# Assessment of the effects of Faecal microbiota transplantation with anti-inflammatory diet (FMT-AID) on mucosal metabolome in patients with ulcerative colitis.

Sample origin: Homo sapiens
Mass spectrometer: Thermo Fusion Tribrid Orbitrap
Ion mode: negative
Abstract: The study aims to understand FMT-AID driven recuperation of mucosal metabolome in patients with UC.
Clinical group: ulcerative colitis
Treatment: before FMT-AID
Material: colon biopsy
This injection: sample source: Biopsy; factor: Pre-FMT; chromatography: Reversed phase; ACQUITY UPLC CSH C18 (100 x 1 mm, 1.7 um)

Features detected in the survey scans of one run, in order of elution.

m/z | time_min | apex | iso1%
299.031 | 11.00 | 4.4e4 | -
725.403 | 11.00 | 3.5e4 | -
635.480 | 11.00 | 3.5e4 | -
421.227 | 11.00 | 2.9e4 | -
353.216 | 11.00 | 2.6e4 | -
381.247 | 11.00 | 2.2e4 | -
365.270 | 11.00 | 1.7e4 | -
185.118 | 11.00 | 1.3e4 | -
431.195 | 11.00 | 1.3e4 | -
321.211 | 11.00 | 1.0e4 | -
112.999 | 11.00 | 8.6e3 | -
130.947 | 11.00 | 7.5e3 | -
464.278 | 11.03 | 8.0e4 | -
747.566 | 11.03 | 7.1e4 | 45
403.262 | 11.03 | 4.7e4 | -
451.283 | 11.03 | 4.6e4 | -
744.556 | 11.03 | 4.2e4 | 45
423.252 | 11.03 | 4.1e4 | -
381.338 | 11.03 | 3.1e4 | -
367.226 | 11.03 | 2.5e4 | -
434.268 | 11.03 | 1.9e4 | -
749.533 | 11.03 | 1.7e4 | -
752.552 | 11.03 | 1.6e4 | -
746.514 | 11.03 | 1.5e4 | 71
775.550 | 11.03 | 1.5e4 | -
771.519 | 11.03 | 1.4e4 | -
447.252 | 11.03 | 1.4e4 | -
295.138 | 11.03 | 9.5e3 | -
91.840 | 11.03 | 9.2e3 | -
793.559 | 11.03 | 7.4e3 | -
614.347 | 11.06 | 4.3e4 | -
383.190 | 11.06 | 3.5e4 | -
329.270 | 11.06 | 1.8e4 | -
466.330 | 11.06 | 1.7e4 | -
342.199 | 11.06 | 1.4e4 | -
724.530 | 11.06 | 1.3e4 | -
499.310 | 11.06 | 1.3e4 | -
319.191 | 11.06 | 1.2e4 | -
412.192 | 11.06 | 1.0e4 | -
283.264 | 11.09 | 1.0e5 | 22
449.268 | 11.09 | 5.7e4 | -
257.212 | 11.09 | 3.0e4 | -
470.198 | 11.09 | 2.4e4 | -
325.238 | 11.09 | 2.0e4 | -
594.282 | 11.09 | 1.2e4 | -
133.014 | 11.09 | 1.2e4 | -
438.271 | 11.09 | 1.0e4 | -
463.343 | 11.09 | 9.8e3 | -
701.513 | 11.09 | 9.6e3 | -
227.129 | 11.09 | 9.4e3 | -
393.241 | 11.09 | 7.5e3 | -
580.495 | 11.12 | 9.9e4 | 38
530.302 | 11.12 | 6.8e4 | -
480.310 | 11.12 | 3.9e4 | -
422.268 | 11.12 | 3.1e4 | -
626.277 | 11.12 | 2.8e4 | -
227.048 | 11.12 | 1.3e4 | -
382.341 | 11.12 | 9.9e3 | -
590.347 | 11.15 | 9.5e4 | 29
271.228 | 11.15 | 8.4e4 | -
494.362 | 11.15 | 4.7e4 | 25
435.288 | 11.15 | 2.1e4 | -
175.078 | 11.15 | 1.2e4 | -
736.530 | 11.15 | 1.1e4 | -
353.306 | 11.15 | 1.0e4 | -
773.534 | 11.15 | 9.3e3 | -
221.082 | 11.15 | 6.5e3 | -
653.406 | 11.18 | 7.4e4 | 37
520.266 | 11.18 | 6.1e4 | -
91.013 | 11.18 | 3.2e4 | -
368.281 | 11.18 | 1.9e4 | -
311.230 | 11.18 | 1.3e4 | -
395.263 | 11.18 | 1.2e4 | -
313.275 | 11.18 | 1.2e4 | -
511.274 | 11.18 | 8.1e3 | -
513.322 | 11.21 | 6.4e4 | 31
404.265 | 11.21 | 1.3e4 | -
593.479 | 11.21 | 8.7e3 | -
333.268 | 11.21 | 8.7e3 | -
416.281 | 11.21 | 8.5e3 | -
405.241 | 11.21 | 7.7e3 | -
550.316 | 11.21 | 6.5e3 | -
467.315 | 11.21 | 6.2e3 | -
529.313 | 11.24 | 7.3e4 | -
691.399 | 11.24 | 2.7e4 | -
792.556 | 11.24 | 1.6e4 | -
421.272 | 11.24 | 1.6e4 | -
84.990 | 11.24 | 1.5e4 | -
555.483 | 11.24 | 1.5e4 | -
731.405 | 11.29 | 9.8e4 | 45
634.334 | 11.29 | 7.2e4 | 26
77.270 | 11.29 | 5.3e4 | -
741.434 | 11.29 | 5.1e4 | 52
556.318 | 11.29 | 2.5e4 | -
506.325 | 11.29 | 1.7e4 | -
402.250 | 11.29 | 1.4e4 | -
478.314 | 11.32 | 3.3e4 | -
758.424 | 11.32 | 2.9e4 | -
478.407 | 11.32 | 1.4e4 | -
239.060 | 11.32 | 9.5e3 | -
